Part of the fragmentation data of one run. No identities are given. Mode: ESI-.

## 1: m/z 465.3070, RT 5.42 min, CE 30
59.0138 100
61.9883 57
405.2870 45
125.1492 30
71.0409 28

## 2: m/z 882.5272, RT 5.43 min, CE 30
267.2318 100
808.5292 24
299.2008 22
835.5740 18
315.2001 18
470.8879 17

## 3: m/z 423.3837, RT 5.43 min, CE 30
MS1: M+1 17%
423.3867 100
61.9883 14
54.8952 12
62.0646 11

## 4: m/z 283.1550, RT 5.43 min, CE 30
283.2642 100
283.1985 1

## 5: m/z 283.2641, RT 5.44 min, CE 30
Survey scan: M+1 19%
283.2642 100
283.1978 1
283.3466 1
283.3293 1
283.1844 1

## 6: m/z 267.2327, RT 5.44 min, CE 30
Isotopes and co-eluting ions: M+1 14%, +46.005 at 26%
267.2325 100
81.9668 4

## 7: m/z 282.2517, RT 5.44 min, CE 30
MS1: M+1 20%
282.2521 100
143.0481 5
58.9885 5
162.8912 5
73.0995 5

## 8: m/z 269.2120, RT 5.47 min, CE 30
269.2484 100
269.2189 3
269.1753 1
269.1846 1

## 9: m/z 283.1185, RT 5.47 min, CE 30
283.2643 100
283.1979 1
282.2535 1
283.3465 1

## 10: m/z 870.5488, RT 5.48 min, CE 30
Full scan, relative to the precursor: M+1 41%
255.2335 100
92.6018 39
295.2655 31
109.5000 30
283.5655 30

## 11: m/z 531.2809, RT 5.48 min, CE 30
59.0138 100
89.7443 56
183.8434 56
207.2054 51

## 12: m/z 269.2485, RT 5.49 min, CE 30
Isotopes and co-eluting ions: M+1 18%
269.2484 100
269.2200 3
269.3239 1
269.1729 1
269.1848 1

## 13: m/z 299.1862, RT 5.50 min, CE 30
59.0139 100
217.0032 100
299.1888 91
87.0090 54
59.9988 32
182.9715 30

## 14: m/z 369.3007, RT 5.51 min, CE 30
369.2959 100
59.0140 67
99.0086 56
112.9858 30
63.9396 29

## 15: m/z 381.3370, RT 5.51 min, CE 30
381.3426 100
217.0027 29
283.2655 23
259.1266 19
195.7804 17

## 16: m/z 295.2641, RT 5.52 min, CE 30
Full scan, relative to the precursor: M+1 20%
295.2642 100
213.1520 1

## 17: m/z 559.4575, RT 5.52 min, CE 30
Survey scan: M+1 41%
61.9883 100
220.5865 94
65.6057 87
64.2786 86
146.2087 80
107.2895 72

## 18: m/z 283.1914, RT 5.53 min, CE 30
283.2642 100
283.3468 1
283.1988 1
283.3289 1

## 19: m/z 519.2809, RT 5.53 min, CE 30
59.0138 100
57.0346 74
70.8212 73
108.4396 71
55.7986 60
59.0794 57

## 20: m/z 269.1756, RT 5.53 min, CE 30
269.2485 100
269.2207 3
269.3239 1
269.1724 1

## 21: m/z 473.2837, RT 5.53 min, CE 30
473.2797 100
59.0139 26
57.0343 8
309.3130 8
454.8338 8
203.8372 8

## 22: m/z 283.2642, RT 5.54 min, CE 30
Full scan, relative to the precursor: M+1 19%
283.2641 100
283.1981 1
283.3466 1

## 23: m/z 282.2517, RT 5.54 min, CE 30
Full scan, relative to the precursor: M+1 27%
282.2516 100
167.1797 5
251.9010 5
81.9446 5
157.8574 5

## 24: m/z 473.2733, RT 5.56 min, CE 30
59.0139 100
87.0083 37
77.4947 28
113.7348 26

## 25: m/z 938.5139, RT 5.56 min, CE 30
141.0171 100
925.6475 33
242.1834 32
231.1888 30
352.0511 26

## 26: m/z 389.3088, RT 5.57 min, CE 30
59.0137 100
87.0093 10
80.2803 7
59.8614 6
143.0713 6
62.4009 6
149.7234 6
301.5971 5
61.7751 5
177.4829 5
86.3288 5
180.3968 5

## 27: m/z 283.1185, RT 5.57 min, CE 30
283.2642 100
283.1988 1
282.2534 1
283.3464 1
283.3293 1

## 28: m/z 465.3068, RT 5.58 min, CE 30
59.0139 100
61.9882 49
405.2849 45
180.0780 31

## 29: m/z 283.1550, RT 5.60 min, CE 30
283.2642 100
283.1988 1
283.3465 1

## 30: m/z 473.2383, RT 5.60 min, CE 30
59.0137 100
87.0092 22
101.2212 17
52.2388 17

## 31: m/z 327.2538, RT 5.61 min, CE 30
327.2561 100
59.0139 66
309.2451 27
242.2702 24

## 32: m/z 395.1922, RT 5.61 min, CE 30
69.0234 100
271.5396 98
51.3595 90
77.2459 83

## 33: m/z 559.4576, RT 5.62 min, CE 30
99.7283 100
117.5403 97
84.7418 96
326.4987 87
124.8401 85
68.7801 85
113.2675 84
59.7025 84
171.1438 81
115.8659 76

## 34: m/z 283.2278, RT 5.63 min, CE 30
283.2642 100
283.1991 1
283.3463 1

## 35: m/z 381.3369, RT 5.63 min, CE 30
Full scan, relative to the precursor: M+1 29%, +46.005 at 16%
217.0037 100
286.8708 69
287.3253 67

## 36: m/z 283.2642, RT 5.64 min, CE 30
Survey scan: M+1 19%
283.2642 100
283.3468 1
283.1989 1

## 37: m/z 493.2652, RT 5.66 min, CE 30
59.0138 100
61.9884 68
281.2640 52
66.9892 50
231.0592 46

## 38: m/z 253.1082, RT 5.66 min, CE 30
209.1547 100
253.1071 18

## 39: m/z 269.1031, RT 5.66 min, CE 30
72.9931 100
143.0712 68
269.1044 54
58.0014 44

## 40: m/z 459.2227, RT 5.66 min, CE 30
59.0137 100
459.2294 55
283.2630 23
324.0787 22
61.9882 21
295.2645 21
268.8162 20
179.0156 20

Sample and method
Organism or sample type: Caenorhabditis elegans
MS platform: Thermo Orbitrap ID-X Tribrid
Study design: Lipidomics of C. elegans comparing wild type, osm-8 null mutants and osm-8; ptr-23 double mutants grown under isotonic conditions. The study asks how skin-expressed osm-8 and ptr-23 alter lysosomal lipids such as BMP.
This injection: time: day 1 adult; genotype: wild type; medium: NGM plates with OP50, 51 mM NaCl; material: whole worms (day 1 adults); method: negative mode lipidomics, C18
Data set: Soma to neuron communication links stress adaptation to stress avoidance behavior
